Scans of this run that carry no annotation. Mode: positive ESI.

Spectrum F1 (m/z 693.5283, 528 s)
strong (>30%): 184.072 693.525
medium (5-30%): 95.085 185.077 381.262 382.256 437.259 437.278 439.218 535.400 551.497 691.382 691.485
weak (<5%): 184.038 197.080 514.460 663.448 690.496

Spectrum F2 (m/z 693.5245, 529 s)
strong (>30%): 184.074 693.527
medium (5-30%): 185.076 381.259 382.267 437.288 691.417 691.480
weak (<5%): 95.088 167.072 313.270 437.172 438.280 439.208 491.334 507.346 690.473 690.513

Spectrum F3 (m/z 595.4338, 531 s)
strong (>30%): 211.094
medium (5-30%): 210.106 212.098 213.157 312.331 367.338 593.422
weak (<5%): 107.091 131.081 159.109 195.107 224.076 242.191 262.262 283.238 311.283 368.330 592.383

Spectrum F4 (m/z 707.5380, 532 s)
strong (>30%): 184.074
medium (5-30%): 185.077 705.522
weak (<5%): 109.104 225.108 393.253 395.280 423.242 451.235 451.307 519.351 561.396 704.488 704.529

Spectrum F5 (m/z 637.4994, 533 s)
strong (>30%): 637.500
medium (5-30%): 107.088 252.271 255.118 264.272 265.277 271.163 311.288 313.272 323.215 325.227 351.255 353.265 381.222 381.263 635.482
weak (<5%): 299.179 326.232

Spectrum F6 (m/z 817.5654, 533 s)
strong (>30%): 184.073 817.568
medium (5-30%): 120.963 146.982 164.010 185.074 355.071 385.270 675.531 813.522 814.508 814.554 815.462 815.522 815.563
weak (<5%): 299.061 676.539 771.488

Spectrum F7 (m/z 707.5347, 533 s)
strong (>30%): 184.072
medium (5-30%): 185.074 395.274 705.481 707.538
weak (<5%): 125.001 183.988 225.113 383.328 396.273 451.240 451.306 507.361 519.342 536.374 547.385 704.517 705.583

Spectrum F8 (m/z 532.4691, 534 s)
strong (>30%): 532.465
medium (5-30%): 105.000 115.025 167.053 233.107 265.109 289.220 341.300
weak (<5%): 108.086 158.971 250.152

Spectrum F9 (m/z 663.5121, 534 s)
strong (>30%): 663.512
medium (5-30%): 111.081 184.072 264.275 282.172 325.224 349.240 353.266 354.270 409.298 660.465 661.433 661.501
weak (<5%): 107.088 297.176 323.213 381.221 410.305

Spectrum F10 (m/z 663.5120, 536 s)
strong (>30%): 661.489 663.509
medium (5-30%): 184.070 264.270 279.116 311.267 311.295 325.226 326.231 353.258 381.253 660.492 661.383
weak (<5%): 323.213 349.108 354.270 367.288 660.440

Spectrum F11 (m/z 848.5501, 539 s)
strong (>30%): 146.981 184.075 597.490 721.486 780.553 781.557 845.573 846.582
medium (5-30%): 262.157 565.126 575.481 598.468 598.498 605.552 673.456 781.525 782.511 782.565

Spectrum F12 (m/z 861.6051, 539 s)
strong (>30%): 184.075 859.613 861.600
medium (5-30%): 146.980 158.102 185.079 367.236 621.479 745.495 804.539 857.515 857.579 858.564 858.614 858.707 859.204 859.464 859.688

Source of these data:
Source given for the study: animalia
Instrument: maXis
Preparation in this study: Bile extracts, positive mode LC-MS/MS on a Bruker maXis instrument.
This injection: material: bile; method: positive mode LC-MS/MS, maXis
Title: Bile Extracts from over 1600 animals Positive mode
